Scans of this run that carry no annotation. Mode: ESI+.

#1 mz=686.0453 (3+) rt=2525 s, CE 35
mass/charge | rel. int. (%)
---: | ---:
368.340 | 4
396.193 | 7
531.802 | 4
554.608 | 4
628.396 | 4
662.758 | 8
676.425 | 6
731.240 | 3
783.115 | 4
821.897 | 4
831.318 | 100
832.116 | 27
887.819 | 7
944.697 | 5
945.461 | 5
955.202 | 3
1840.456 | 8
1943.102 | 3
1965.297 | 10
1981.874 | 4
1987.020 | 18
1989.131 | 16

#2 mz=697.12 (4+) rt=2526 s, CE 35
mass/charge | rel. int. (%)
---: | ---:
492.441 | 6
647.134 | 14
664.864 | 5
685.537 | 6
688.317 | 5
738.197 | 21
818.215 | 7
950.445 | 8
1006.495 | 5
1770.783 | 5
1863.824 | 19
1869.461 | 10
1871.073 | 10
1880.530 | 24
1924.088 | 13
1943.425 | 15
1946.743 | 9
1949.422 | 13
1962.738 | 13
1967.700 | 25
1987.515 | 33
1995.906 | 100

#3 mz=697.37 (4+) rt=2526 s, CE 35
mass/charge | rel. int. (%)
---: | ---:
492.500 | 15
638.503 | 30
646.845 | 40
647.575 | 47
652.978 | 15
681.270 | 16
685.828 | 15
738.233 | 100
739.021 | 17
747.365 | 17
770.843 | 18
794.468 | 14
808.745 | 18
851.393 | 31
889.554 | 22
979.191 | 15
1006.847 | 34
1212.566 | 22
1947.428 | 13
1951.980 | 28
1959.449 | 35
1963.919 | 20

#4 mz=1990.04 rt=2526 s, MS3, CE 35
mass/charge | rel. int. (%)
---: | ---:
1782.701 | 6
1845.825 | 9
1864.749 | 7
1874.622 | 4
1888.438 | 8
1911.612 | 7
1915.929 | 9
1922.920 | 14
1925.995 | 16
1929.658 | 10
1943.052 | 6
1943.705 | 28
1947.219 | 4
1948.074 | 21
1948.826 | 5
1954.971 | 49
1955.667 | 4
1968.573 | 17
1972.476 | 100
1980.400 | 35
1981.817 | 28
1983.439 | 5

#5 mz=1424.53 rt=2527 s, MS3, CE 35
mass/charge | rel. int. (%)
---: | ---:
477.180 | 24
495.462 | 100
684.887 | 11
882.862 | 56
943.658 | 28
950.899 | 40
1204.355 | 13
1276.667 | 24
1287.051 | 30
1288.687 | 39
1323.795 | 69
1408.739 | 33
1409.386 | 60

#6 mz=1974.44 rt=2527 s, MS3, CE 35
mass/charge | rel. int. (%)
---: | ---:
1620.271 | 10
1636.489 | 6
1818.051 | 5
1853.946 | 2
1857.526 | 3
1866.079 | 3
1878.822 | 12
1939.201 | 8
1940.683 | 3
1943.419 | 2
1944.023 | 3
1954.741 | 13
1969.171 | 100

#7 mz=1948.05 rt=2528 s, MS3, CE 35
mass/charge | rel. int. (%)
---: | ---:
1810.871 | 12
1826.696 | 16
1834.069 | 100
1848.435 | 7
1864.800 | 10
1869.425 | 8
1879.364 | 7
1884.688 | 8
1899.314 | 17
1900.693 | 88
1905.337 | 15
1908.774 | 7
1912.556 | 40
1913.385 | 7
1917.004 | 19
1920.884 | 11
1921.756 | 14
1925.002 | 6
1925.649 | 9
1927.361 | 18
1936.136 | 86
1943.920 | 38

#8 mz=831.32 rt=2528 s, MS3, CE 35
mass/charge | rel. int. (%)
---: | ---:
355.334 | 12
419.253 | 13
471.281 | 15
543.838 | 18
571.381 | 18
572.512 | 12
582.477 | 17
600.339 | 35
662.070 | 34
665.809 | 16
685.561 | 40
695.299 | 16
713.327 | 100
714.482 | 59
722.531 | 64
725.966 | 33
731.645 | 28
744.706 | 20
758.101 | 46
802.728 | 36
813.745 | 13
822.121 | 42

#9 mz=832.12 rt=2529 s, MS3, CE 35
mass/charge | rel. int. (%)
---: | ---:
322.481 | 27
341.345 | 20
421.487 | 51
503.287 | 47
504.148 | 19
564.401 | 34
568.834 | 51
582.117 | 46
583.545 | 37
620.089 | 41
662.366 | 24
680.222 | 52
696.717 | 27
697.592 | 23
708.640 | 34
713.446 | 65
714.457 | 100
717.533 | 36
723.085 | 95
727.114 | 38
758.273 | 99
803.728 | 43

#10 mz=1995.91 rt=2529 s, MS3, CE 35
mass/charge | rel. int. (%)
---: | ---:
1571.459 | 9
1827.400 | 15
1851.244 | 100
1860.746 | 10
1873.840 | 16
1890.971 | 32
1909.816 | 10
1912.740 | 9
1914.586 | 55
1923.114 | 15
1935.769 | 62
1948.309 | 9
1958.735 | 43
1959.731 | 65
1962.861 | 18
1964.332 | 14
1965.703 | 22
1967.217 | 17
1971.242 | 10
1983.953 | 17
1985.419 | 15
1988.439 | 11

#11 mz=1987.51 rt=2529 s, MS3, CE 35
mass/charge | rel. int. (%)
---: | ---:
1758.155 | 19
1800.124 | 66
1820.534 | 18
1824.706 | 11
1830.741 | 11
1832.170 | 49
1850.101 | 18
1865.126 | 14
1880.490 | 11
1882.591 | 10
1901.629 | 68
1902.260 | 11
1904.700 | 7
1932.612 | 43
1935.744 | 100
1937.431 | 17
1960.205 | 22
1964.361 | 12
1966.453 | 22
1967.591 | 65
1975.326 | 62
1980.790 | 11

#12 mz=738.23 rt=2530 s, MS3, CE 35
mass/charge | rel. int. (%)
---: | ---:
207.788 | 3
229.976 | 9
381.106 | 3
494.387 | 7
509.791 | 3
510.828 | 10
673.847 | 7
678.863 | 32
687.484 | 6
707.279 | 10
716.036 | 100
716.763 | 34

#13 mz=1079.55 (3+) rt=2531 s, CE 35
mass/charge | rel. int. (%)
---: | ---:
1030.492 | 11
1159.736 | 10
1246.688 | 12
1367.755 | 12
1415.483 | 15
1424.401 | 28
1488.314 | 17
1852.464 | 36
1879.807 | 30
1933.697 | 31
1941.467 | 12
1945.300 | 19
1953.457 | 9
1968.633 | 8
1973.451 | 100
1977.780 | 53
1981.085 | 79
1983.311 | 67
1984.804 | 9
1986.048 | 34
1987.040 | 22
1998.711 | 70

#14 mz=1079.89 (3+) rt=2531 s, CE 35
mass/charge | rel. int. (%)
---: | ---:
896.971 | 24
916.717 | 21
1039.152 | 26
1137.498 | 28
1360.193 | 19
1368.152 | 29
1415.211 | 33
1425.025 | 44
1488.640 | 34
1489.257 | 19
1863.115 | 28
1920.353 | 60
1934.173 | 26
1963.690 | 100
1966.605 | 75
1967.671 | 70
1972.788 | 35
1976.768 | 22
1977.584 | 22
1985.601 | 40
1988.097 | 79
1992.545 | 21

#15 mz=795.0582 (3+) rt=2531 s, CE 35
mass/charge | rel. int. (%)
---: | ---:
715.403 | 31
733.401 | 25
763.074 | 31
776.259 | 32
882.866 | 26
895.854 | 34
896.572 | 23
917.361 | 38
921.584 | 40
930.464 | 35
940.084 | 25
1037.684 | 100
1110.098 | 65
1119.043 | 89
1119.694 | 46
1834.494 | 23
1873.535 | 86
1898.889 | 66
1907.976 | 50
1930.743 | 35
1958.500 | 36
1998.023 | 56

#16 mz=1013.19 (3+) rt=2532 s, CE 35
mass/charge | rel. int. (%)
---: | ---:
939.800 | 10
1268.162 | 28
1268.800 | 10
1306.700 | 10
1315.978 | 41
1324.824 | 78
1389.022 | 90
1446.268 | 25
1941.163 | 100
1946.191 | 13
1953.751 | 10
1954.573 | 10
1958.098 | 16
1962.901 | 11
1967.447 | 18
1976.079 | 25
1978.820 | 13
1983.862 | 10
1986.430 | 12
1987.951 | 22
1992.696 | 13
1996.959 | 60

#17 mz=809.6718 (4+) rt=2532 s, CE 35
mass/charge | rel. int. (%)
---: | ---:
879.445 | 13
912.359 | 29
950.226 | 14
993.013 | 9
1031.101 | 10
1318.375 | 9
1367.528 | 7
1424.692 | 14
1425.331 | 7
1924.849 | 11
1927.833 | 100
1934.410 | 47
1939.311 | 7
1947.535 | 10
1958.998 | 21
1969.876 | 90
1974.348 | 23
1987.094 | 19
1990.072 | 35
1993.047 | 23
1997.273 | 7
1998.872 | 31

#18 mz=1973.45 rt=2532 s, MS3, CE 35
mass/charge | rel. int. (%)
---: | ---:
1809.229 | 5
1817.569 | 10
1825.757 | 8
1840.839 | 15
1854.691 | 10
1871.509 | 5
1881.543 | 6
1908.055 | 17
1910.632 | 4
1919.399 | 6
1924.893 | 100
1927.960 | 59
1930.124 | 6
1931.256 | 8
1937.733 | 6
1946.034 | 61
1949.536 | 7
1951.935 | 4
1952.973 | 39
1956.196 | 11
1968.154 | 6
1970.649 | 44

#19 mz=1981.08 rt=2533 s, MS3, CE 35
mass/charge | rel. int. (%)
---: | ---:
1772.264 | 3
1788.341 | 5
1827.860 | 10
1830.771 | 4
1838.176 | 46
1843.758 | 3
1859.247 | 56
1890.350 | 7
1893.549 | 13
1896.210 | 7
1909.079 | 5
1920.673 | 16
1922.874 | 4
1924.515 | 2
1936.354 | 3
1941.863 | 33
1945.636 | 5
1950.313 | 5
1961.650 | 100
1966.244 | 4
1971.978 | 25
1976.495 | 3

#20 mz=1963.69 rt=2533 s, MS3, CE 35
mass/charge | rel. int. (%)
---: | ---:
910.040 | 2
1271.993 | 2
1656.927 | 2
1749.420 | 13
1764.921 | 7
1787.100 | 3
1794.869 | 3
1836.082 | 4
1874.650 | 3
1885.523 | 13
1886.645 | 2
1891.467 | 23
1892.426 | 4
1899.990 | 4
1904.479 | 9
1914.110 | 9
1920.991 | 100
1923.498 | 5
1934.054 | 10
1942.812 | 3
1959.076 | 28
1961.979 | 30

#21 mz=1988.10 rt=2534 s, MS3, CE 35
mass/charge | rel. int. (%)
---: | ---:
1807.431 | 17
1863.531 | 3
1867.454 | 26
1901.474 | 2
1911.905 | 4
1947.872 | 22
1949.896 | 16
1957.037 | 12
1958.533 | 13
1963.735 | 2
1966.928 | 6
1981.339 | 5
1986.442 | 100

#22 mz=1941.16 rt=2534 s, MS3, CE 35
mass/charge | rel. int. (%)
---: | ---:
1681.207 | 3
1816.075 | 8
1831.019 | 100
1875.791 | 5
1884.200 | 7
1885.227 | 11
1887.567 | 3
1890.881 | 9
1891.915 | 3
1907.405 | 10
1912.390 | 25
1915.463 | 13
1916.670 | 8
1932.651 | 28
1935.441 | 5
1936.419 | 2
1938.815 | 21

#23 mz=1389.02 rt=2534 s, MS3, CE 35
mass/charge | rel. int. (%)
---: | ---:
402.287 | 17
658.559 | 43
771.704 | 37
799.200 | 14
986.582 | 23
1000.152 | 14
1016.736 | 14
1074.537 | 21
1077.469 | 15
1110.734 | 23
1144.434 | 31
1164.931 | 26
1173.875 | 34
1200.583 | 52
1212.627 | 16
1258.770 | 16
1259.644 | 33
1268.703 | 18
1315.727 | 100
1317.685 | 16
1324.581 | 53
1373.993 | 25

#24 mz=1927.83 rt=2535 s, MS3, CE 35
mass/charge | rel. int. (%)
---: | ---:
1514.929 | 4
1692.346 | 2
1821.023 | 3
1842.780 | 2
1853.884 | 13
1858.256 | 5
1890.735 | 3
1899.480 | 100
1910.793 | 3
1915.124 | 14
1922.977 | 5
1925.321 | 39

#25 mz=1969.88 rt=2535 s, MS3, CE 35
mass/charge | rel. int. (%)
---: | ---:
1733.442 | 8
1802.790 | 4
1862.311 | 4
1864.771 | 14
1871.914 | 8
1902.080 | 8
1903.525 | 9
1906.177 | 7
1919.786 | 100
1937.447 | 4
1939.092 | 29
1948.675 | 3
1962.935 | 9

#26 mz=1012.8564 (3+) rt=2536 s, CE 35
mass/charge | rel. int. (%)
---: | ---:
389.389 | 11
502.345 | 8
895.977 | 8
930.557 | 7
939.638 | 13
964.507 | 13
995.372 | 7
1246.867 | 12
1259.237 | 14
1268.213 | 28
1315.900 | 36
1324.863 | 100
1388.819 | 66
1446.039 | 28
1869.691 | 7
1912.593 | 21
1920.596 | 10
1943.080 | 18
1946.581 | 9
1960.272 | 14
1977.487 | 11
1999.839 | 8

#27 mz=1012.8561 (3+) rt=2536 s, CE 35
mass/charge | rel. int. (%)
---: | ---:
887.301 | 13
930.728 | 15
939.666 | 11
963.545 | 10
995.634 | 9
1037.807 | 10
1159.515 | 13
1259.699 | 9
1268.103 | 18
1268.773 | 31
1315.969 | 52
1324.862 | 100
1325.764 | 16
1388.990 | 68
1389.754 | 14
1446.052 | 18
1446.898 | 11
1957.662 | 25
1979.035 | 21
1990.580 | 9
1994.750 | 11
1999.240 | 15

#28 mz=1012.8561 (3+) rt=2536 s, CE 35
mass/charge | rel. int. (%)
---: | ---:
963.929 | 10
995.204 | 10
1183.194 | 8
1259.229 | 11
1268.161 | 16
1315.643 | 25
1324.694 | 56
1388.703 | 57
1445.794 | 14
1812.881 | 8
1862.655 | 92
1871.470 | 8
1916.806 | 9
1924.257 | 100
1945.578 | 35
1949.617 | 12
1957.817 | 33
1963.141 | 26
1967.553 | 9
1970.254 | 17
1998.634 | 10
1999.449 | 32

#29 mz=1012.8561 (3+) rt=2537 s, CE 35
mass/charge | rel. int. (%)
---: | ---:
389.326 | 10
887.626 | 8
896.325 | 9
930.732 | 14
939.769 | 19
963.524 | 9
964.786 | 13
1246.669 | 10
1259.523 | 13
1268.030 | 13
1268.855 | 34
1316.068 | 45
1316.931 | 13
1325.049 | 100
1325.812 | 37
1389.119 | 59
1389.957 | 19
1446.128 | 21
1874.823 | 10
1940.752 | 10
1967.409 | 12
1991.499 | 17

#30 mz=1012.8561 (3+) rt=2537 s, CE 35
mass/charge | rel. int. (%)
---: | ---:
389.176 | 16
931.216 | 14
939.804 | 14
940.515 | 12
964.637 | 22
1038.208 | 13
1219.858 | 15
1247.744 | 12
1259.984 | 17
1269.009 | 53
1316.170 | 26
1316.860 | 58
1325.494 | 99
1326.325 | 52
1389.463 | 100
1390.310 | 29
1446.853 | 31
1791.795 | 23
1831.302 | 36
1836.375 | 27
1946.374 | 25
1954.986 | 35

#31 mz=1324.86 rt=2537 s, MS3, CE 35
mass/charge | rel. int. (%)
---: | ---:
476.431 | 10
539.255 | 35
570.368 | 23
615.746 | 15
751.705 | 11
860.769 | 23
967.373 | 13
968.266 | 16
995.765 | 19
1030.407 | 13
1048.304 | 23
1102.287 | 16
1160.968 | 40
1170.311 | 21
1173.812 | 30
1182.849 | 14
1227.769 | 32
1258.192 | 15
1258.936 | 10
1297.749 | 25
1305.711 | 25
1306.622 | 100

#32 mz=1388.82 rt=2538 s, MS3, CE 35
mass/charge | rel. int. (%)
---: | ---:
502.161 | 31
620.391 | 17
706.423 | 21
715.390 | 19
885.557 | 24
943.075 | 31
997.173 | 19
1038.708 | 21
1101.532 | 73
1106.670 | 33
1224.558 | 57
1259.577 | 100
1306.424 | 88
1311.467 | 32
1315.599 | 81
1316.250 | 59
1317.635 | 60
1324.769 | 76
1358.633 | 31

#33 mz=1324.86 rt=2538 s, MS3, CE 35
mass/charge | rel. int. (%)
---: | ---:
407.110 | 32
658.642 | 14
840.212 | 41
864.784 | 12
880.743 | 27
907.035 | 28
932.417 | 13
965.159 | 35
982.459 | 15
1094.609 | 31
1131.687 | 32
1154.506 | 20
1160.850 | 21
1177.904 | 13
1180.833 | 17
1226.121 | 34
1227.824 | 48
1250.102 | 31
1257.777 | 29
1264.902 | 31
1302.323 | 24
1306.829 | 100

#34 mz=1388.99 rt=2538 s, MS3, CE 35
mass/charge | rel. int. (%)
---: | ---:
733.530 | 25
734.628 | 36
835.114 | 19
848.806 | 19
881.755 | 30
885.619 | 33
893.254 | 25
903.462 | 53
961.860 | 18
1035.391 | 32
1040.719 | 32
1201.693 | 13
1209.584 | 24
1259.078 | 26
1295.195 | 62
1315.939 | 35
1317.689 | 63
1319.625 | 100
1325.297 | 24

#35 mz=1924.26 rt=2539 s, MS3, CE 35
mass/charge | rel. int. (%)
---: | ---:
1788.941 | 2
1830.620 | 4
1840.559 | 6
1874.006 | 2
1877.650 | 2
1910.276 | 4
1919.765 | 100

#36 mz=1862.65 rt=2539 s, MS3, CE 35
mass/charge | rel. int. (%)
---: | ---:
1530.825 | 2
1767.427 | 7
1786.394 | 10
1803.620 | 5
1814.567 | 4
1831.501 | 2
1847.077 | 6
1855.183 | 100
1859.918 | 2

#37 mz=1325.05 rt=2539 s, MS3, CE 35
mass/charge | rel. int. (%)
---: | ---:
601.905 | 24
650.677 | 32
1079.938 | 34
1129.851 | 73
1136.752 | 100
1141.153 | 24
1156.526 | 54
1160.473 | 21
1201.274 | 73
1224.418 | 43
1236.505 | 37
1297.728 | 35
1308.005 | 36

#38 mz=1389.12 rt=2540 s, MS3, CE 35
mass/charge | rel. int. (%)
---: | ---:
749.366 | 5
767.951 | 15
820.089 | 2
830.409 | 12
886.367 | 20
1012.312 | 6
1018.553 | 21
1024.582 | 5
1064.114 | 19
1086.014 | 5
1127.850 | 4
1177.166 | 20
1209.470 | 17
1218.733 | 8
1250.460 | 10
1259.049 | 39
1268.319 | 30
1307.070 | 16
1310.790 | 46
1315.622 | 100
1317.501 | 4
1325.349 | 7

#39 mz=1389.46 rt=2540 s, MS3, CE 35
mass/charge | rel. int. (%)
---: | ---:
625.967 | 22
655.742 | 47
1131.773 | 100
1212.907 | 58
1261.160 | 19
1293.117 | 28
1320.201 | 53

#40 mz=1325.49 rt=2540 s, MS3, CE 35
mass/charge | rel. int. (%)
---: | ---:
447.722 | 22
452.220 | 10
521.367 | 13
669.482 | 10
771.957 | 11
942.851 | 68
1083.412 | 24
1136.107 | 59
1224.386 | 39
1258.521 | 46
1259.674 | 22
1277.465 | 11
1307.331 | 100

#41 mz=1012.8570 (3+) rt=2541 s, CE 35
mass/charge | rel. int. (%)
---: | ---:
389.352 | 7
930.481 | 11
939.513 | 11
963.509 | 12
964.491 | 7
995.379 | 11
1119.482 | 8
1159.669 | 11
1218.997 | 12
1246.720 | 9
1259.326 | 10
1268.361 | 33
1315.911 | 43
1324.932 | 100
1389.016 | 62
1445.962 | 19
1890.911 | 10
1934.288 | 13
1973.073 | 9
1980.172 | 18
1996.402 | 7
1999.378 | 18

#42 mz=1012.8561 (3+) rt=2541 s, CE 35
mass/charge | rel. int. (%)
---: | ---:
389.270 | 11
896.179 | 11
939.575 | 16
1001.483 | 11
1246.503 | 11
1259.151 | 10
1268.414 | 34
1316.331 | 37
1324.578 | 46
1325.306 | 100
1388.952 | 73
1389.724 | 20
1445.877 | 18
1920.340 | 10
1953.138 | 12
1962.845 | 10
1972.241 | 30
1981.612 | 69
1982.390 | 57
1984.501 | 94
1985.947 | 52
1996.472 | 17

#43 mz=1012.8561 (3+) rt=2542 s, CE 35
mass/charge | rel. int. (%)
---: | ---:
939.454 | 18
994.916 | 16
1259.422 | 18
1268.221 | 38
1315.706 | 40
1324.744 | 67
1388.652 | 90
1846.260 | 19
1915.190 | 100
1916.691 | 41
1919.464 | 22
1925.857 | 31
1927.769 | 23
1931.671 | 32
1941.687 | 44
1946.857 | 21
1953.860 | 46
1972.026 | 20
1974.665 | 37
1979.952 | 100
1983.642 | 37
1988.524 | 39

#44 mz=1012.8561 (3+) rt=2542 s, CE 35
mass/charge | rel. int. (%)
---: | ---:
389.241 | 17
930.959 | 15
939.765 | 26
963.673 | 12
964.574 | 23
995.558 | 12
1001.768 | 14
1037.957 | 15
1259.540 | 22
1268.610 | 56
1269.529 | 13
1307.697 | 10
1316.330 | 96
1325.068 | 91
1325.833 | 83
1389.328 | 100
1446.273 | 20
1446.914 | 13
1907.758 | 21
1939.477 | 14
1987.882 | 34
1991.255 | 30

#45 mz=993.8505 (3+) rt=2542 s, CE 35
mass/charge | rel. int. (%)
---: | ---:
858.769 | 22
867.681 | 23
910.931 | 14
945.329 | 18
976.368 | 22
1229.797 | 21
1230.570 | 15
1239.941 | 65
1246.602 | 18
1287.266 | 53
1287.888 | 29
1296.117 | 100
1296.875 | 74
1360.220 | 81
1360.866 | 51
1417.222 | 26
1417.898 | 21
1901.002 | 29
1903.274 | 79
1930.589 | 26
1964.061 | 16
1995.848 | 22

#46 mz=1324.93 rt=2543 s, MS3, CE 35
mass/charge | rel. int. (%)
---: | ---:
541.508 | 14
551.468 | 16
575.203 | 21
658.662 | 15
830.166 | 37
854.586 | 20
929.687 | 69
931.887 | 52
1040.554 | 51
1135.722 | 100
1146.027 | 29
1158.583 | 99
1186.732 | 41
1280.182 | 41

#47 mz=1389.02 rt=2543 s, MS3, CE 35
mass/charge | rel. int. (%)
---: | ---:
502.385 | 13
612.453 | 4
917.659 | 28
961.402 | 30
1178.358 | 15
1210.947 | 49
1245.582 | 52
1289.276 | 48
1315.982 | 100
1324.722 | 66
1327.604 | 18

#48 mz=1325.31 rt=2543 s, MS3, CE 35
mass/charge | rel. int. (%)
---: | ---:
675.322 | 8
767.733 | 9
840.584 | 12
885.199 | 12
1018.663 | 11
1055.613 | 12
1079.903 | 10
1110.472 | 15
1126.708 | 20
1145.159 | 25
1162.679 | 8
1204.241 | 13
1236.712 | 9
1249.060 | 17
1249.941 | 10
1258.287 | 8
1261.907 | 21
1283.589 | 8
1293.153 | 10
1297.787 | 20
1306.845 | 100
1310.677 | 24

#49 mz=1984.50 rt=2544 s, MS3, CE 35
mass/charge | rel. int. (%)
---: | ---:
624.226 | 4
1839.829 | 9
1844.899 | 10
1845.655 | 5
1898.938 | 6
1911.336 | 5
1914.192 | 35
1915.038 | 15
1920.906 | 5
1922.685 | 7
1941.408 | 13
1943.792 | 6
1950.934 | 33
1952.562 | 4
1956.285 | 4
1958.011 | 11
1966.353 | 8
1969.418 | 4
1972.194 | 100
1976.158 | 22
1978.674 | 7
1982.549 | 14

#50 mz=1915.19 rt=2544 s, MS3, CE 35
mass/charge | rel. int. (%)
---: | ---:
1568.847 | 2
1630.892 | 3
1773.260 | 4
1789.706 | 11
1797.297 | 6
1818.864 | 5
1835.995 | 17
1862.468 | 16
1871.795 | 100
1876.900 | 5
1879.267 | 2
1882.352 | 5
1893.036 | 11
1897.279 | 28
1899.849 | 17
1901.662 | 9
1903.392 | 3
1907.388 | 4

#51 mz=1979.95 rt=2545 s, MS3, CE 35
mass/charge | rel. int. (%)
---: | ---:
1755.045 | 5
1792.293 | 92
1796.539 | 9
1823.234 | 12
1854.352 | 7
1859.224 | 28
1861.189 | 3
1881.572 | 8
1883.186 | 6
1895.853 | 45
1902.199 | 15
1910.071 | 11
1922.859 | 25
1934.103 | 14
1936.092 | 100
1945.272 | 17
1957.106 | 70
1962.854 | 91
1966.164 | 10
1968.091 | 9
1968.732 | 7
1977.513 | 43

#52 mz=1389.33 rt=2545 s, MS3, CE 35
mass/charge | rel. int. (%)
---: | ---:
462.358 | 6
488.515 | 8
560.623 | 7
767.706 | 6
915.305 | 10
982.185 | 11
1108.705 | 6
1131.825 | 23
1136.253 | 26
1141.309 | 14
1143.535 | 10
1226.809 | 17
1253.400 | 8
1254.450 | 14
1259.475 | 24
1268.383 | 10
1279.265 | 9
1301.636 | 12
1305.068 | 10
1316.421 | 12
1325.225 | 100
1358.924 | 10

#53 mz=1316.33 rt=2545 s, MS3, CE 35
mass/charge | rel. int. (%)
---: | ---:
368.963 | 68
403.995 | 39
468.510 | 90
651.698 | 68
696.068 | 21
799.699 | 100
864.425 | 20
1023.628 | 55
1121.612 | 98
1144.146 | 83
1151.983 | 66
1156.711 | 63
1187.157 | 95
1191.412 | 94
1212.940 | 96
1228.212 | 75
1241.185 | 33
1247.546 | 53
1259.447 | 66
1288.000 | 35
1289.648 | 48
1298.198 | 86

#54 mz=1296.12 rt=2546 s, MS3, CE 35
mass/charge | rel. int. (%)
---: | ---:
898.450 | 39
1075.777 | 55
1081.687 | 82
1089.034 | 100
1230.736 | 91

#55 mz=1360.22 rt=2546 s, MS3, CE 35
mass/charge | rel. int. (%)
---: | ---:
745.301 | 62
1014.047 | 14
1239.639 | 100
1296.283 | 57

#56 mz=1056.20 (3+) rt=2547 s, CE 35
mass/charge | rel. int. (%)
---: | ---:
951.721 | 22
1004.108 | 25
1007.418 | 24
1013.521 | 17
1038.700 | 32
1102.115 | 23
1159.689 | 32
1333.054 | 41
1380.105 | 36
1380.754 | 49
1389.259 | 100
1389.915 | 45
1453.501 | 30
1510.599 | 27
1866.785 | 29
1889.920 | 19
1926.353 | 33
1959.865 | 57
1960.661 | 22
1968.044 | 35
1971.540 | 21
1983.233 | 64

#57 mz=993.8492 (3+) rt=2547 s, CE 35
mass/charge | rel. int. (%)
---: | ---:
858.292 | 10
910.928 | 11
963.435 | 13
1097.088 | 12
1145.728 | 10
1230.506 | 14
1231.213 | 11
1239.541 | 16
1240.182 | 15
1287.145 | 19
1287.764 | 24
1296.406 | 86
1360.341 | 57
1417.616 | 14
1823.796 | 12
1871.870 | 38
1896.201 | 20
1965.173 | 12
1971.016 | 14
1973.067 | 17
1975.190 | 11
1993.680 | 100

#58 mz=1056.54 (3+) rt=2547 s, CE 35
mass/charge | rel. int. (%)
---: | ---:
389.321 | 16
951.694 | 19
995.208 | 23
1007.818 | 21
1013.426 | 20
1102.348 | 19
1246.635 | 19
1247.669 | 18
1324.006 | 29
1332.619 | 19
1333.450 | 30
1380.399 | 53
1389.482 | 100
1390.384 | 31
1453.124 | 22
1453.937 | 33
1510.557 | 27
1924.334 | 33
1955.959 | 37
1966.698 | 21
1991.252 | 32
1993.194 | 16

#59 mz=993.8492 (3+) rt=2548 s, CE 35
mass/charge | rel. int. (%)
---: | ---:
389.208 | 14
901.874 | 12
911.128 | 25
945.504 | 15
963.664 | 12
1159.539 | 12
1230.900 | 23
1239.500 | 19
1240.204 | 38
1246.546 | 12
1287.534 | 61
1296.076 | 70
1296.783 | 100
1360.070 | 30
1360.796 | 58
1417.577 | 26
1866.451 | 26
1900.029 | 25
1928.199 | 43
1947.930 | 35
1968.186 | 24
1970.783 | 20

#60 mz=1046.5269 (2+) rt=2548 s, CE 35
mass/charge | rel. int. (%)
---: | ---:
896.028 | 20
921.510 | 40
930.440 | 84
939.533 | 74
1028.505 | 14
1317.659 | 17
1341.920 | 15
1517.807 | 82
1790.674 | 41
1826.734 | 22
1878.014 | 72
1917.456 | 42
1922.783 | 13
1945.368 | 100
1948.369 | 80
1959.062 | 87
1965.779 | 46
1973.353 | 30
1982.506 | 23
1989.173 | 35
1997.949 | 20
1998.750 | 74

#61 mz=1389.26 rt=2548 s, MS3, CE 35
mass/charge | rel. int. (%)
---: | ---:
688.594 | 21
1273.592 | 100

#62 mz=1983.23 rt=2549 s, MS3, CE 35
mass/charge | rel. int. (%)
---: | ---:
1788.415 | 2
1818.148 | 2
1853.180 | 3
1877.894 | 2
1881.126 | 8
1886.471 | 9
1909.475 | 3
1922.687 | 2
1924.386 | 17
1932.479 | 4
1950.170 | 3
1959.256 | 27
1960.108 | 14
1966.787 | 11
1969.813 | 6
1976.530 | 9
1980.533 | 100

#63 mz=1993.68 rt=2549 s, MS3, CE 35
mass/charge | rel. int. (%)
---: | ---:
1805.229 | 21
1855.104 | 20
1862.438 | 8
1875.265 | 11
1899.809 | 36
1902.025 | 100
1905.252 | 44
1924.516 | 10
1932.439 | 24
1937.045 | 39
1941.850 | 9
1946.013 | 7
1950.176 | 9
1951.937 | 17
1958.281 | 39
1966.022 | 7
1968.391 | 18
1970.112 | 51
1982.895 | 12
1985.046 | 25
1986.297 | 23
1991.603 | 50

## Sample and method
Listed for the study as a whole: food metagenome, blank sample
Instrument: LTQ-FT (Thermo Fisher Scientific)
Sample: organism: food metagenome; food: Pork sausage Vienna
Dataset: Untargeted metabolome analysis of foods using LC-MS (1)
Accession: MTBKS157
